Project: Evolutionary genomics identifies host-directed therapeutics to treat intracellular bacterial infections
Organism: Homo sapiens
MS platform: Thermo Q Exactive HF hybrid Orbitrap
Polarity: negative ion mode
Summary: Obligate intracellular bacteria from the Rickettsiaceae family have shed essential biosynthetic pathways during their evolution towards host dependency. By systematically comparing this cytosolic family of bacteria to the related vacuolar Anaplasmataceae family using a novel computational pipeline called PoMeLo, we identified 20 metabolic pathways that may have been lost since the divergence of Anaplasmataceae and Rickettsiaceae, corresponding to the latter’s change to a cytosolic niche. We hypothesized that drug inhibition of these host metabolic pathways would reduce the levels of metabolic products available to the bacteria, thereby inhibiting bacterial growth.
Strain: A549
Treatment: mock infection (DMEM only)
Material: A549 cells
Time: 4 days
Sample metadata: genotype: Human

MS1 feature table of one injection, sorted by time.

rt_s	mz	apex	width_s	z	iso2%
281	259.8162	1.7e5	12	-	-
281	201.8021	1.5e5	14	-	-
281	189.9315	1.2e5	28	-	-
282	90.9874	2.4e5	4	-	-
282	102.9487	1.5e5	36	-	-
283	198.0384	1.2e5	8	-	-
283	88.0404	1.0e6	8	-	-
283	132.8678	4.9e5	13	-	-
283	134.8650	3.8e5	12	-	-
283	174.0578	1.5e5	7	-	-
283	509.2888	1.4e5	15	1	-
283	156.0474	1.2e5	7	-	-
283	275.9811	1.0e5	6	-	-
284	136.8630	1.5e5	13	-	-
285	415.1361	1.6e5	8	1	-
286	111.0198	3.2e5	3	-	-
286	258.0554	1.0e5	9	-	-
287	405.9010	1.0e5	10	-	-
287	403.9039	1.1e5	10	-	-
288	332.9585	1.0e5	13	-	-
288	243.1317	2.0e5	4	-	-
288	157.0273	1.5e5	13	-	-
288	89.0400	1.2e5	11	-	-
289	111.0197	6.5e5	4	-	-
289	92.0254	3.0e5	5	-	-
289	397.1479	2.1e5	5	-	-
289	242.9937	2.0e5	5	-	-
289	243.1346	1.8e5	7	-	-
289	288.9789	1.5e5	5	-	-
289	128.9595	1.3e5	58	-	-
289	278.9548	1.1e5	5	-	-
289	418.0928	3.5e5	10	-	-
289	347.0732	1.5e5	14	-	-
290	200.0564	2.5e5	12	-	-
290	167.0560	8.3e5	16	-	-
290	269.0587	1.1e5	17	-	-
291	135.0010	3.5e5	4	-	-
291	242.9894	1.9e5	4	-	-
291	288.9738	1.6e5	4	-	-
291	61.9883	1.0e6	3	-	-
292	333.0941	1.0e6	17	-	-
292	201.0339	6.8e5	8	-	-
292	307.0617	5.2e5	17	-	-
292	92.0254	3.6e5	4	-	-
292	167.0462	3.1e5	9	-	-
292	135.0504	1.4e5	10	-	-
292	91.0003	1.0e5	7	-	-
293	445.1037	5.4e5	8	1	-
293	342.9871	3.7e5	16	-	-
293	234.9560	2.0e5	15	-	-
293	303.0700	1.8e5	16	-	-
293	388.9929	1.8e5	16	-	-
293	327.0238	1.5e5	13	-	-
293	243.1276	1.5e5	8	-	-
293	123.0563	1.2e5	8	-	-
293	135.0031	5.5e5	6	-	-
293	90.9882	2.5e5	7	-	-
293	298.8071	2.1e5	63	-	-
294	288.9817	1.6e5	8	-	-
294	242.9960	1.6e5	9	-	-
294	311.9984	1.1e5	8	-	-
295	136.0282	4.6e5	14	-	-
295	181.0366	3.8e5	14	-	-
295	311.0498	2.8e5	16	-	-
295	389.0615	2.6e5	16	-	-
295	171.0078	2.3e5	17	-	-
295	280.9615	1.1e5	9	-	-
296	111.0197	7.1e5	7	-	-
296	92.0254	3.6e5	6	-	-
296	60.7659	2.2e5	14	-	-
296	72.2674	2.1e5	14	-	-
296	72.2687	1.7e5	15	-	-
296	60.7669	1.7e5	15	-	-
296	289.0868	1.4e5	15	-	-
296	244.0594	1.4e5	13	-	-
296	289.0828	1.3e5	9	-	-
296	360.9983	1.2e5	6	-	-
296	203.0186	2.2e5	15	-	-
296	356.1213	1.8e5	16	-	-
296	745.5510	1.6e5	9	1	-
296	371.0707	1.4e5	17	-	-
296	308.0626	1.2e5	13	-	-
296	379.1008	4.7e5	5	1	-
296	424.0857	2.2e5	5	1	-
296	140.0352	1.0e5	15	-	-
297	126.9050	1.2e6	34	-	-
297	266.0895	6.2e5	15	-	-
297	339.0645	4.9e5	14	-	-
297	110.0246	3.7e5	15	-	-
297	334.0975	1.5e5	14	-	-
297	421.0678	1.5e5	17	-	-
297	152.0352	1.3e5	13	-	-
297	69.7602	1.2e5	16	-	-
297	412.0201	1.2e5	12	-	-
297	135.0015	4.6e5	4	-	-
297	180.0158	2.4e5	5	-	-
297	135.0265	2.4e5	4	-	-
297	341.0392	1.8e5	15	-	-
297	328.0789	1.7e5	14	-	-
297	78.0242	1.7e5	14	-	-
297	132.0487	1.5e5	5	-	-
297	78.0256	1.3e5	15	-	-
297	403.0770	1.1e5	5	-	-
298	111.0198	5.9e5	6	-	-
298	366.0142	1.4e5	13	1	-
298	423.1047	1.4e5	9	-	-
298	87.0087	9.0e5	3	-	-
298	242.9904	2.7e5	6	-	-
298	278.9514	1.3e5	4	-	-
298	300.1565	1.3e5	6	-	-
298	304.0632	5.7e5	17	1	-
298	135.0035	3.5e5	2	-	-
300	380.0825	3.5e5	15	-	-
300	329.0852	5.2e5	17	-	-
301	91.0203	2.3e5	2	-	-
302	112.0516	1.0e5	7	-	-
302	354.1057	7.7e5	6	1	-
302	719.5353	1.8e5	7	-	-
304	136.8630	1.4e5	8	-	-
304	255.8222	2.5e5	4	-	-
305	134.8651	3.6e5	8	-	-
305	160.8420	1.1e6	4	1	101
305	164.8360	3.8e5	3	-	-
305	187.8610	3.1e5	3	-	-
305	197.8079	3.0e5	4	-	-
305	257.8192	2.7e5	4	-	-
305	195.8108	2.6e5	4	-	-
305	189.8580	2.1e5	4	-	-
305	199.8050	1.7e5	3	-	-
306	132.8678	5.5e5	8	-	-
306	212.8814	1.6e5	4	-	-
306	229.0484	2.5e5	5	-	-
307	94.9950	4.3e5	76	-	-
307	162.0230	1.7e5	12	-	-
310	184.0745	4.3e5	7	1	33
310	236.1140	1.3e6	6	1	2
310	239.0773	1.1e6	11	1	-
310	566.3468	9.3e5	7	1	6
310	154.9961	3.3e5	13	-	-
310	524.3360	2.8e5	6	1	-
310	226.0851	2.7e5	8	1	-
310	253.1041	1.5e5	8	-	-
310	294.0283	1.1e5	7	-	-
310	336.0390	1.0e5	8	-	-
311	278.1245	9.1e5	7	1	2
311	281.0878	3.0e5	10	-	-
311	91.0200	2.3e5	4	-	-
313	126.9050	9.9e5	20	-	-
313	241.1194	1.3e5	8	1	-
314	747.5668	1.0e6	6	1	14
314	464.3149	2.2e5	8	-	-
315	232.9390	3.0e5	22	-	-
316	538.3154	9.6e5	5	1	-
316	497.1677	3.9e5	10	-	-
316	462.2995	1.9e5	7	-	-
316	502.2948	1.1e5	6	1	-
316	580.3262	1.0e5	4	-	-
317	248.0801	7.2e5	10	2	-
317	568.3627	5.8e5	6	1	7
317	222.9102	1.5e5	9	-	-
317	498.1709	1.3e5	8	-	-
317	719.5356	1.2e5	5	1	-
317	86.9942	3.1e5	6	-	-
317	212.8814	2.5e5	8	-	-
317	90.9881	2.3e5	7	-	-
317	231.0447	2.0e5	7	-	-
317	214.8785	1.6e5	9	-	-
317	227.9368	1.5e5	9	-	-
317	294.0323	1.0e5	4	-	-
317	229.0288	1.0e5	22	-	-
317	574.3942	2.4e5	6	1	-
317	264.9208	1.1e5	7	-	-
318	274.9498	1.9e5	8	-	-
318	197.0068	2.5e5	17	-	-
318	437.2870	3.1e5	7	-	-
318	274.1120	1.2e5	7	-	-
319	573.3907	8.0e5	6	-	-
319	500.2787	2.6e5	7	1	-
319	105.0193	1.1e5	9	-	-
320	436.2835	1.2e6	6	-	-
320	478.2942	2.3e5	6	-	-
320	68.9957	1.9e5	15	-	-
320	119.0349	1.6e5	9	-	-
321	512.2995	1.9e5	5	1	-
321	554.3833	1.4e5	5	-	-
321	582.3417	2.4e5	4	1	-
321	241.0722	1.5e5	11	2	-
321	189.0840	1.3e5	3	-	-
321	483.1519	1.0e5	8	1	-
322	277.0499	2.9e5	10	1	-
322	277.1405	1.9e5	3	-	-
322	530.3023	1.8e5	5	-	-
323	188.9844	2.5e5	4	-	-
323	552.3675	2.3e5	5	1	-
323	87.0105	1.6e5	3	-	-
324	156.0495	1.6e5	10	-	-
324	189.0809	3.0e5	9	-	-
324	87.0232	2.0e5	4	-	-
324	189.0440	1.7e5	9	-	-
324	189.0418	1.1e5	6	-	-
324	191.0379	1.1e5	9	-	-
325	188.9875	3.1e5	3	-	-
325	189.0784	1.7e5	2	-	-
326	143.0461	5.8e5	8	-	-
326	329.9621	1.8e5	9	-	-
326	299.0319	1.5e5	10	-	-
326	432.9947	1.0e5	6	-	-
327	225.0106	1.4e6	9	-	-
327	526.3517	1.3e6	5	1	6
327	61.9882	1.2e6	4	-	-
327	480.3099	8.4e5	6	1	4
327	252.0296	7.7e5	8	1	6
327	227.0076	4.6e5	9	-	-
327	303.0269	4.5e5	9	-	-
327	111.0563	3.1e5	8	-	-
327	257.0214	2.7e5	11	1	-
327	313.8989	2.6e5	8	-	-
327	314.9069	2.0e5	9	-	-
327	401.0570	1.9e5	7	-	-
327	246.9926	1.8e5	10	-	-
327	450.2629	1.7e5	6	1	-
327	287.0107	1.6e5	9	-	-
327	315.8958	1.6e5	8	-	-
327	278.9298	1.5e5	10	-	-
327	316.9039	1.4e5	9	-	-
327	190.0323	1.4e5	9	-	-
327	512.2996	3.2e5	4	1	-
327	568.3625	2.1e5	4	1	-
327	485.3380	1.5e5	7	-	-
328	274.0117	1.1e5	8	-	-
328	288.9588	3.0e5	11	-	-
329	478.2942	3.6e5	7	1	-
329	573.3908	2.2e5	4	1	-
330	61.9883	1.1e6	8	-	-
330	197.8079	5.3e5	14	-	-
330	182.0459	1.2e5	6	-	-
331	540.3312	7.3e5	4	-	-
331	341.0674	6.1e5	6	1	3
331	132.8678	5.2e5	33	-	-
331	195.8109	4.6e5	12	-	-
331	199.8050	2.4e5	13	-	-
331	158.8467	1.5e5	13	-	-
331	188.9836	1.1e5	2	-	-
331	299.8662	1.1e5	7	-	-
332	541.3344	1.9e5	3	-	-
333	189.8580	3.4e5	12	-	-
333	134.8651	3.6e5	33	-	-
333	126.9050	8.2e5	47	-	-
334	248.0801	4.4e5	4	2	-
334	452.2787	3.4e5	7	1	-
334	497.1676	2.9e5	4	1	10
334	464.3149	2.1e5	3	1	-
334	311.1402	2.0e5	4	1	-
335	164.8360	7.1e5	13	-	-
335	116.9285	5.5e5	31	-	-
335	187.8610	5.3e5	12	-	-
335	255.8222	4.7e5	14	-	-
335	257.8193	4.7e5	11	-	-
335	96.9696	4.2e5	33	-	-
335	214.0218	3.9e5	9	-	-
335	526.3518	3.3e5	4	1	-
335	438.2995	1.9e5	7	-	-
335	259.8162	1.6e5	13	-	-
335	91.0058	2.0e5	2	-	-
335	180.8996	1.5e5	14	-	-
336	170.8708	1.0e5	13	-	-
336	150.9914	1.4e5	4	-	-
336	136.8630	1.6e5	34	-	-
336	152.0233	1.2e5	9	-	-
336	296.9564	1.0e5	7	-	-
337	265.0191	2.5e5	10	-	-
337	424.1551	1.2e5	3	1	-
337	436.2835	7.0e5	3	1	-
338	61.9883	1.1e6	4	-	-
338	460.1319	1.0e5	3	1	48
338	344.0671	2.0e5	4	-	-
339	68.9957	2.0e5	58	-	-
339	277.1558	3.8e5	5	-	-
339	883.5353	1.9e5	7	-	-
341	885.5508	4.9e5	7	1	-
341	228.0103	1.5e5	8	-	-
342	255.0295	3.2e5	7	1	-
342	385.0746	2.0e5	5	-	-
342	252.0878	1.6e5	4	-	-
342	306.0267	1.6e5	7	-	-
342	114.0560	4.4e5	7	-	-
342	385.2093	1.6e5	3	1	-
342	421.1862	1.1e5	3	-	-
342	857.5195	1.1e5	7	1	-
343	732.4833	2.3e5	5	1	-
343	859.5349	2.0e5	8	-	-
343	480.3099	4.0e5	3	1	-
343	334.1621	1.1e5	2	-	-
345	151.9845	4.1e5	5	-	-
345	810.5302	2.5e5	3	1	-
345	861.5501	1.9e5	5	1	-
345	478.2942	1.5e5	4	-	-
345	860.5385	1.1e5	8	-	-
345	116.9285	5.0e5	8	-	-
345	104.0176	4.6e5	5	-	-
345	812.5452	1.9e5	3	1	-
345	61.9882	1.2e6	2	-	-
347	452.2785	2.2e5	2	1	-
347	833.5197	1.9e5	3	1	-
347	784.5142	1.2e5	3	1	-
347	786.5301	5.8e5	2	1	-
347	788.5454	9.2e5	3	1	13
347	311.1402	2.3e5	4	1	-
348	758.4986	2.0e5	4	1	-
348	883.5354	2.1e5	3	-	-
348	762.5209	1.0e5	5	1	-
349	438.2991	1.1e5	2	1	-
349	887.5660	1.0e6	5	1	18
349	885.5509	9.4e5	3	1	-
349	884.5388	1.1e5	3	-	-
349	760.5143	9.1e5	5	1	-
350	91.0192	2.1e5	2	-	-
350	90.9870	1.8e5	3	-	-
350	857.5196	1.4e5	3	1	-
350	732.4831	3.3e5	3	1	10
350	173.9261	1.9e5	22	-	-
351	859.5351	4.2e5	4	1	-
351	300.0775	1.6e5	4	1	-
351	90.9882	2.3e5	3	-	-
352	91.0196	2.3e5	4	-	-
352	861.5504	5.3e5	4	1	-
352	191.0197	1.2e5	24	-	-
353	61.9883	1.1e6	4	-	-
353	833.5195	4.6e5	3	1	-
353	863.5624	1.5e5	4	-	-
353	835.5342	2.4e5	3	1	10
355	807.5037	1.1e5	3	1	-
356	61.9882	1.2e6	2	-	-
357	140.9860	2.7e5	32	-	-
357	90.9873	2.2e5	3	-	-
357	195.8108	2.1e5	16	-	-
357	91.0205	1.8e5	1	-	-
357	259.8162	1.6e5	15	-	-
357	96.9696	5.8e5	14	-	-
357	257.8193	4.6e5	15	-	-
357	255.8222	4.5e5	15	-	-
357	273.1456	1.9e5	3	1	-
357	126.8808	1.2e5	1	-	-
357	61.9883	1.2e6	3	-	-
357	116.9285	5.5e5	7	-	-
359	197.8079	2.6e5	15	-	-
359	116.9285	5.4e5	2	-	-
359	173.0454	2.7e5	8	1	-
360	126.8809	1.2e5	4	-	-
361	61.9883	1.3e6	3	-	-
361	87.0088	6.9e5	6	-	-
361	116.9285	5.8e5	2	-	-
361	87.0088	5.5e5	1	-	-
361	316.1667	2.1e5	3	1	-
362	128.9595	1.3e5	30	-	-
362	126.8809	1.3e5	4	-	-
362	96.9696	6.7e5	5	-	-
362	343.0962	1.1e5	4	-	-
363	279.1481	4.3e5	4	1	28
363	311.1590	1.5e5	4	-	-
363	301.1301	1.0e5	5	-	-
363	306.1671	1.0e5	3	-	-
363	148.0073	1.9e5	9	-	-
363	442.2308	1.0e5	3	-	-
364	116.9285	5.9e5	2	-	-
365	94.9808	1.1e5	19	-	-
365	116.9285	5.5e5	1	-	-
365	61.9883	1.2e6	2	-	-
365	189.8580	6.0e5	14	-	-
365	158.8467	2.7e5	15	-	-
366	227.1038	1.1e5	5	-	-
366	300.0775	1.8e5	4	-	-
366	161.8424	1.0e5	15	-	-
367	200.0564	1.1e5	9	-	-
367	136.8630	2.2e5	19	-	-
367	187.0248	1.2e5	4	-	-
367	240.9109	1.2e5	17	-	-
367	146.9659	1.1e5	12	-	-
368	263.1402	2.8e5	4	1	-
368	170.8708	2.7e5	15	-	-
368	166.8331	1.6e5	14	-	-
368	199.8050	1.1e5	15	-	-
368	136.9097	1.1e5	17	-	-
368	187.8610	8.5e5	15	-	-
368	116.9285	5.4e5	2	-	-
368	180.8996	2.7e5	17	-	-
368	213.8798	1.2e5	17	-	-
368	315.8334	1.1e5	15	-	-
368	258.9158	1.1e5	17	-	-
368	61.9883	1.2e6	3	-	-
368	140.9860	2.9e5	37	-	-
368	90.9880	2.2e5	3	-	-
368	172.8678	1.8e5	16	-	-
368	92.9280	1.1e5	11	-	-
368	96.9696	7.4e5	6	-	-
368	126.8809	1.6e5	4	-	-
369	102.9568	1.3e5	15	-	-
371	548.2492	1.1e5	2	1	37
371	171.0330	1.1e5	5	-	-
371	512.2728	3.3e5	2	1	-
